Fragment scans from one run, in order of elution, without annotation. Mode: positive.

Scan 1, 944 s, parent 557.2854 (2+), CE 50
129.1023   260
151.8436   195
228.4069   999
373.9096   207
386.9859   272
452.0190   225
727.4947   260
916.8284   261

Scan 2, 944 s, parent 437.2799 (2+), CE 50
128.2678   167
129.1015   229
174.5549   130
221.5819   149
228.4183   999
275.2391   156
364.7421   137

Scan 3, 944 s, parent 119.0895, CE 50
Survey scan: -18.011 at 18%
48.5222   505
48.6150   422
49.5790   478
53.6402   435
60.7126   398
64.1405   380
68.2636   430
73.0841   999

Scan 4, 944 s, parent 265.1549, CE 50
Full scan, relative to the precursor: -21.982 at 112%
72.0807   509
87.9333   179
120.0805   999
156.4141   179
171.5030   188
228.3855   154
228.4048   322
228.4295   315
228.4476   191

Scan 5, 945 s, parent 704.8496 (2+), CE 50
228.3921   75
228.4174   999
288.3599   65
346.2212   66
704.8521   268
921.1786   68

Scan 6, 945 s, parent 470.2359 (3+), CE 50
147.9838   161
223.6393   165
228.4102   999
235.0532   154
253.2731   167
274.9949   175
402.8898   167
611.8008   204

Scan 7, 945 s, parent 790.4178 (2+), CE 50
179.8120   144
182.9228   157
228.4118   999
286.8441   144
445.9133   143
926.0676   141

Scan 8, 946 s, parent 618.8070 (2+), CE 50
133.5717   364
228.4029   859
228.4319   777
286.0295   384
311.5995   416
339.1339   432
618.8120   999
716.4915   431
1170.3492   502

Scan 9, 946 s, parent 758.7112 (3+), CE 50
208.5869   120
228.4050   999
228.4371   487
243.1474   136
299.7282   116
323.6864   121
617.0032   138
911.9384   165
1179.8635   135

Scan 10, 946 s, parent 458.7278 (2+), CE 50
129.1023   960
159.0773   372
214.4018   284
228.4032   999
228.4424   398
551.1276   326
730.6874   301

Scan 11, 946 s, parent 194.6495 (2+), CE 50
56.0496   30
67.0541   25
69.0698   77
84.0807   999
86.0964   179
129.1021   69
186.1360   24
240.1710   20

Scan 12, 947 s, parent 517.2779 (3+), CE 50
213.4099   64
228.4177   999
240.8502   70
868.7572   68

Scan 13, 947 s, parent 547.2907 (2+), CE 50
228.4101   999
228.4355   311
434.7989   275

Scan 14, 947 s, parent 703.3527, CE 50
86.0599   308
86.6917   276
88.7173   302
107.2427   261
150.7585   239
184.9941   232
213.4365   249
228.4039   999
228.4354   600
583.9958   291

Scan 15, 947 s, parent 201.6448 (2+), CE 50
51.7707   83
54.8119   94
55.0544   96
56.7155   81
60.0556   160
63.8970   80
67.2202   88
70.0651   660
72.0808   261
83.3508   83
84.0807   999
85.0652   96
85.0841   110
92.3531   86
112.0869   121
129.1022   169
142.0976   89
146.9662   109
228.4171   561

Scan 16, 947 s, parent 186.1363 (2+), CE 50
56.0494   32
69.0698   62
84.0807   999
85.0839   24
86.0964   126
129.1019   51
228.4036   67
228.4363   39

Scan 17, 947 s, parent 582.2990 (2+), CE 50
127.0871   126
138.0668   82
143.0817   152
155.0812   90
158.0930   94
171.0765   260
175.1192   117
197.1032   284
214.1315   74
228.4083   152
228.4376   96
310.8432   54
350.1050   52
390.7025   157
539.8966   56
582.3004   999
623.3239   80
651.3190   120
683.3466   125
684.3252   64
751.5869   63
918.4354   70
950.4782   263
951.4759   100
961.4879   79

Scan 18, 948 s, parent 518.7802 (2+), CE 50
129.1021   892
228.4057   999
477.0634   489

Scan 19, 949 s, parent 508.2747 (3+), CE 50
150.4697   53
159.5179   66
228.4174   999
235.4010   58
258.9715   62
271.3402   57
365.9237   58
667.6837   56

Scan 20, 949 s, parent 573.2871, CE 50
66.9184   248
70.0652   999
86.0597   272
274.1973   228

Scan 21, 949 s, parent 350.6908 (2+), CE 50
84.0806   169
228.4055   999
228.4380   401
314.0242   161
329.1566   206
413.2686   143
487.2708   132
624.9268   160
625.0606   124

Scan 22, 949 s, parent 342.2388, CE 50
59.6512   240
61.0929   243
70.0652   543
83.1639   251
93.8141   309
105.7966   307
176.2102   261
218.5496   301
219.3533   289
228.4230   999

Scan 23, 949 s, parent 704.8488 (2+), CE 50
187.1061   286
228.4018   945
228.4341   999
335.0111   245
425.0491   252
585.9913   229
1076.2673   262

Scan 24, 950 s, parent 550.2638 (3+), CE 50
228.3987   379
228.4295   999
439.2162   218
647.3980   211

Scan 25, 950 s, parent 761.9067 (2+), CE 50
164.3077   147
228.4177   999
239.5676   188
630.0800   181
761.9135   236

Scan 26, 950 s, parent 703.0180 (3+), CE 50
154.4201   100
182.9451   97
228.4042   999
228.4364   616
767.9976   112
1745.8947   107
1819.6631   110

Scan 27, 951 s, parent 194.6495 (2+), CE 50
56.0494   39
70.0651   77
84.0807   999
86.0966   111
115.9500   33
116.9564   33
129.1026   104
217.0440   39
220.8989   35
228.4174   484
364.9691   34

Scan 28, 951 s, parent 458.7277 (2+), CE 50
102.0559   599
129.1022   603
193.1052   462
228.4112   999
252.1308   433
319.3735   451
505.3170   422

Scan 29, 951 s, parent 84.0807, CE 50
56.0494   252
84.0807   999

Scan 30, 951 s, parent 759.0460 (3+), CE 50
228.4112   999
380.2444   192
406.6060   190
740.0671   215
775.3124   225
911.4395   252
911.9470   273
960.4700   248
1559.0996   208
1630.9456   214
1853.8829   216
1858.7539   229

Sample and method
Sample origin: Escherichia coli
MS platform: Thermo Orbitrap Exploris 240
Run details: material: culture supernatant; dose: 4x MIC; strain: clinical isolate; time: 4 h
Project: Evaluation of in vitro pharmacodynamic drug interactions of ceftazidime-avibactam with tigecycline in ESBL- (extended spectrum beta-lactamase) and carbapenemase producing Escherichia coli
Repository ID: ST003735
